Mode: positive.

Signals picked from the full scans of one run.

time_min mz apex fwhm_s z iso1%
15.08 163.994 2.7e1 4 - -
15.08 100.959 1.9e1 6 - -
15.08 258.909 1.9e1 6 - -
15.08 304.983 1.3e1 6 - -
15.08 422.390 6.1e0 5 - -
15.09 554.566 1.3e1 3 - -
15.09 314.286 2.1e1 4 - -
15.09 103.957 1.8e1 3 - -
15.09 560.516 1.7e1 4 - -
15.09 300.904 1.6e1 5 - -
15.09 110.939 1.0e1 7 - -
15.10 564.554 2.1e1 4 - -
15.10 648.642 1.2e1 4 - -
15.10 730.571 8.1e0 4 - -
15.11 550.546 1.8e1 8 - -
15.12 110.521 1.7e1 19 - -
15.13 114.017 2.7e1 17 - -
15.13 580.213 2.4e1 6 - -
15.13 494.468 2.2e1 2 - -
15.13 485.288 2.0e1 4 - -
15.13 594.597 1.5e1 4 - -
15.13 572.523 1.0e1 6 - -
15.14 142.994 4.2e1 21 - -
15.14 239.238 8.1e0 6 - -
15.14 183.974 3.2e1 3 - -
15.14 188.982 1.6e1 12 - -
15.14 543.215 1.6e1 6 - -
15.14 646.634 1.4e1 6 - -
15.15 146.987 3.6e1 4 - -
15.15 508.491 2.1e1 6 - -
15.15 549.536 1.1e1 3 - -
15.16 453.791 4.7e1 11 - -
15.16 137.967 3.1e1 9 - -
15.16 113.517 2.1e1 11 - -
15.16 354.939 2.0e1 8 - -
15.16 111.326 1.0e1 5 - -
15.17 101.011 4.4e1 24 - -
15.17 117.962 2.5e1 22 - -
15.17 580.593 2.1e1 2 - -
15.17 163.994 2.0e1 12 - -
15.17 526.539 1.7e1 8 - -
15.17 153.964 1.3e1 8 - -
15.18 313.911 3.2e1 13 - -
15.18 578.563 1.8e1 6 - -
15.19 566.568 1.8e1 6 - -
15.19 102.509 1.4e1 8 - -
15.20 507.273 4.5e1 3 - -
15.20 485.296 1.3e1 6 - -
15.20 163.992 1.9e1 5 - -
15.20 302.976 1.3e1 2 - -
15.20 109.022 1.0e1 7 - -
15.21 138.982 4.7e1 7 - -
15.21 524.522 2.7e1 3 - -
15.21 102.129 1.9e1 10 - -
15.21 354.932 1.8e1 3 - -
15.22 156.997 2.3e1 4 - -
15.22 482.482 1.7e1 5 - -
15.22 634.622 1.2e1 5 - -
15.23 145.957 4.9e1 6 - -
15.23 109.522 1.4e1 22 - -
15.24 111.280 1.9e1 10 - -
15.24 715.196 1.9e1 3 - -
15.24 644.627 1.2e1 4 - -
15.24 470.481 9.1e0 5 - -
15.25 158.968 3.4e1 4 - -
15.25 449.269 1.3e1 7 - -
15.25 506.481 1.3e1 6 - -
15.25 180.973 1.0e1 4 - -
15.25 138.979 4.9e1 2 - -
15.25 272.890 1.2e1 4 - -
15.25 551.524 1.0e1 3 - -
15.26 536.526 2.5e1 4 - -
15.26 496.483 2.1e1 8 - -
15.26 178.994 2.1e1 7 - -
15.26 467.279 1.5e1 5 - -
15.26 195.996 9.1e0 5 - -
15.27 534.513 1.8e1 5 - -
15.27 586.529 1.2e1 5 - -
15.28 608.621 2.5e1 9 - -
15.28 496.499 2.4e1 5 - -
15.28 520.500 1.5e1 10 - -
15.29 537.159 3.6e1 4 - -
15.29 539.189 3.6e1 5 - -
15.29 576.552 2.1e1 8 - -
15.29 632.077 1.5e1 3 - -
15.29 445.131 1.5e1 3 - -
15.30 146.981 3.1e1 8 - -
15.30 244.887 2.0e1 8 - -
15.30 606.593 2.0e1 13 - -
15.30 242.896 1.4e1 4 - -
15.30 222.000 1.2e1 4 - -
15.31 521.142 3.6e1 4 - -
15.31 584.206 3.5e1 4 - -
15.31 592.585 2.7e1 8 - -
15.31 582.620 1.7e1 5 - -
15.31 636.643 1.5e1 3 - -
15.31 557.189 1.5e1 4 - -
15.31 111.277 1.2e1 3 - -
15.31 313.908 3.0e1 6 - -
15.31 575.111 2.0e1 4 - -
15.31 520.483 1.7e1 7 - -
15.31 539.532 1.4e1 6 - -
15.31 126.967 1.2e1 5 - -
15.32 313.281 4.5e1 5 - -
15.32 245.881 3.5e1 4 - -
15.32 562.541 3.0e1 9 - -
15.32 114.019 2.8e1 21 - -
15.32 576.558 2.2e1 3 - -
15.32 179.998 1.0e1 7 - -
15.33 167.995 1.7e1 6 - -
15.33 131.533 7.1e0 8 - -
15.34 145.961 4.6e1 9 - -
15.34 538.541 2.7e1 5 - -
15.34 111.467 6.0e0 4 - -
15.35 494.479 2.0e1 4 - -
15.35 113.519 1.7e1 8 - -
15.35 484.495 1.5e1 4 - -
15.35 185.986 1.5e1 7 - -
15.36 245.884 4.4e1 7 - -
15.36 580.592 2.2e1 5 - -
15.36 648.639 1.5e1 6 - -
15.36 241.892 4.4e1 7 - -
15.36 498.501 2.0e1 5 - -
15.36 608.609 1.9e1 3 - -
15.37 183.967 2.8e1 5 - -
15.38 574.546 2.0e1 3 - -
15.38 482.472 1.6e1 4 - -
15.38 518.484 1.2e1 2 - -
15.39 510.502 3.1e1 5 - -
15.39 158.971 3.0e1 9 - -
15.39 634.634 1.8e1 4 - -
15.39 102.132 1.8e1 6 - -
15.39 551.530 1.4e1 5 - -
15.40 453.796 4.7e1 10 - -
15.40 101.507 4.1e1 5 - -
15.40 494.818 3.4e1 7 - -
15.40 117.966 2.3e1 6 - -
15.40 586.532 1.4e1 4 - -
15.40 207.020 1.3e1 5 - -
15.41 568.588 2.3e1 7 - -
15.41 244.894 2.1e1 3 - -
15.41 153.958 1.1e1 5 - -
15.42 101.011 3.7e1 19 - -
15.42 522.508 2.7e1 9 - -
15.42 156.991 2.5e1 9 - -
15.42 178.992 1.5e1 4 - -
15.42 579.562 1.3e1 5 - -
15.42 105.958 1.2e1 3 - -
15.42 111.281 1.2e1 7 - -
15.42 128.960 9.1e0 3 - -
15.43 101.510 4.4e1 24 - -
15.43 552.551 2.9e1 14 - -
15.43 103.957 2.0e1 7 - -
15.43 664.698 1.3e1 6 - -
15.43 109.521 1.2e1 4 - -
15.43 124.969 1.1e1 6 - -
15.44 634.635 2.3e1 4 - -
15.44 624.648 1.6e1 6 - -
15.44 678.696 1.0e1 2 - -
15.45 566.571 3.4e1 6 - -
15.45 146.984 3.1e1 11 - -
15.45 313.278 2.8e1 5 - -
15.45 224.993 2.5e1 10 - -
15.45 588.568 1.8e1 6 - -
15.45 525.532 1.7e1 3 - -
15.45 512.515 1.6e1 6 - -
15.45 572.524 1.5e1 3 - -
15.45 109.025 6.1e0 4 - -
15.46 100.960 2.6e1 14 - -
15.46 524.528 2.4e1 7 - -
15.46 389.824 1.3e1 7 - -
15.46 399.311 9.1e0 6 - -
15.47 154.980 2.6e1 5 - -
15.47 622.644 2.1e1 7 - -
15.47 565.568 1.8e1 3 - -
15.47 520.480 1.7e1 4 - -
15.47 576.557 2.3e1 3 - -
15.47 567.576 1.9e1 3 - -
15.47 581.573 1.1e1 3 - -
15.47 472.480 9.1e0 6 - -
15.47 688.705 6.1e0 3 - -
15.48 604.578 2.2e1 6 - -
15.48 282.913 2.2e1 6 - -
15.48 579.589 1.7e1 5 - -
15.48 574.539 1.7e1 6 - -
15.48 563.542 1.6e1 7 - -
15.48 102.127 1.5e1 3 - -
15.48 110.966 7.1e0 4 - -
15.49 284.915 5.0e1 6 - -
15.49 540.554 2.9e1 6 - -
15.49 317.282 1.5e1 5 - -
15.49 539.204 9.1e0 5 - -
15.50 146.986 3.5e1 8 - -
15.50 258.885 1.9e1 4 - -
15.50 553.558 1.5e1 7 - -
15.51 494.811 3.8e1 6 - -
15.51 662.676 1.8e1 4 - -
15.51 927.247 1.4e1 5 - -
15.51 217.105 8.0e0 6 - -
15.52 562.537 3.3e1 13 - -
